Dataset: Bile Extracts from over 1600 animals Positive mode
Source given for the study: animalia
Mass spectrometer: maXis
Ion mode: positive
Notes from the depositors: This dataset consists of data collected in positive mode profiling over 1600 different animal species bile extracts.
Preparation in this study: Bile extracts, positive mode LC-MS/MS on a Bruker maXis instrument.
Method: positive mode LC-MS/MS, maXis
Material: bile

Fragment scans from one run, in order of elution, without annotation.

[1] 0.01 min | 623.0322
125.9908 4
204.9746 4
245.9366 4
269.9358 4
287.9442 5
289.9433 7
290.9285 7
309.9490 4
331.9549 13
349.9616 4
351.9612 9
353.9534 6
373.9634 4
393.9691 26
395.9635 4
413.9759 15
415.9723 19
416.9612 4
455.9865 26
457.9831 8
475.9931 24
477.9896 42
478.9789 7
540.0054 100
541.0132 12
558.0167 36
559.0210 5
623.0320 98

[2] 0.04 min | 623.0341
125.9922 5
245.9353 4
269.9355 5
287.9480 6
289.9433 9
290.9302 4
291.9391 6
329.9595 6
331.9525 14
333.9470 5
351.9573 11
353.9540 6
373.9671 6
391.9698 4
393.9699 23
395.9668 4
413.9759 16
415.9701 14
455.9878 19
457.9769 7
475.9914 26
477.9886 47
478.9858 4
540.0063 100
541.0084 12
558.0164 35
559.0198 4
623.0325 96

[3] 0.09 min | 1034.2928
301.1389 12
413.2675 100
414.2709 22
415.2675 3
454.2960 3
643.9974 3

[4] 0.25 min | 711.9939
104.1064 14
120.0050 8
158.9653 28
174.9346 8
198.9751 8
208.8902 7
214.9355 7
216.9232 64
218.9202 14
221.0176 66
226.9519 61
232.8555 10
232.8977 31
234.8936 13
242.9196 18
248.8569 8
254.8082 7
255.9740 14
264.8590 10
280.0881 100
281.0874 9
300.8949 7
352.8928 9
358.8480 7
400.8340 8
402.8217 7
412.8376 10
443.9897 7

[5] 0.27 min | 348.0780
104.1039 16
198.9749 9
208.9859 6
221.0175 100
222.0139 5
280.0942 21

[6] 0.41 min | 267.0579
110.0625 4
125.0128 5
136.0607 19
137.0466 100
140.0723 7
161.0187 5
162.9963 6
165.1028 12
167.0465 10
170.0879 5
175.0465 7
177.0589 7
184.0588 5
201.1227 4
210.0387 6
220.0493 5
220.0888 5
221.1378 4
224.0126 4

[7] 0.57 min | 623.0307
125.9934 7
204.9736 5
287.9463 6
289.9422 7
290.9224 5
311.9515 4
331.9505 11
333.9482 4
351.9577 6
352.9451 4
373.9657 5
391.9773 5
393.9708 27
395.9667 5
411.9784 5
413.9713 12
415.9716 16
455.9843 17
456.9890 6
457.9755 6
475.9901 20
477.9912 36
478.9934 6
540.0024 97
541.0061 17
558.0149 34
559.0161 4
623.0312 100

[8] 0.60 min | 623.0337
125.9895 6
204.9722 4
269.9400 5
274.9307 4
287.9492 4
289.9442 7
290.9262 6
331.9488 11
333.9449 5
351.9624 8
353.9565 4
373.9669 4
391.9772 4
393.9705 27
395.9402 4
395.9715 5
413.9734 17
415.9725 13
455.9893 16
457.9817 7
475.9929 22
477.9917 37
478.9820 6
540.0074 100
541.0095 12
558.0176 31
559.0260 5
623.0302 88

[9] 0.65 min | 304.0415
113.0230 5
130.0481 8
138.0051 6
141.0707 12
142.0759 24
151.0814 6
152.0591 11
169.0696 12
170.0729 19
171.0452 6
171.0733 9
177.0077 5
177.0467 10
178.0504 5
179.0421 8
179.0598 8
187.0091 7
187.0307 16
199.0950 5
204.0584 7
204.9649 9
205.0422 100
206.0050 6
206.0343 11
207.0352 20
223.0207 5
240.1427 5
260.0418 6

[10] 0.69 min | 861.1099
177.0460 9
179.0253 4
179.0670 3
181.0546 3
195.0586 17
197.0551 3
205.0405 8
207.0354 4
222.0663 7
223.0498 7
225.0443 4
240.0777 67
241.0819 10
242.0749 20
540.0102 3
622.0259 100
622.9824 6
623.0268 10
624.0499 4

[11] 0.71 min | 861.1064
151.0341 3
177.0409 5
179.0622 4
195.0582 23
196.0613 6
197.0559 8
205.0412 6
222.0659 7
223.0519 12
224.0706 3
240.0783 60
241.0809 9
242.0731 22
622.0295 100
623.0168 17

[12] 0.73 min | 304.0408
115.0512 4
128.0608 6
138.0069 5
141.0737 6
142.0778 7
143.0879 7
151.0318 3
152.0495 9
153.0582 4
155.0390 3
163.0320 7
168.0816 4
169.0701 10
170.0754 29
178.0500 5
187.0192 6
187.0359 7
188.0463 3
204.0571 17
204.9702 11
205.0419 100
205.9747 3
206.0459 20
207.0039 5
207.0367 21
222.0795 4
233.0618 4
286.0262 5
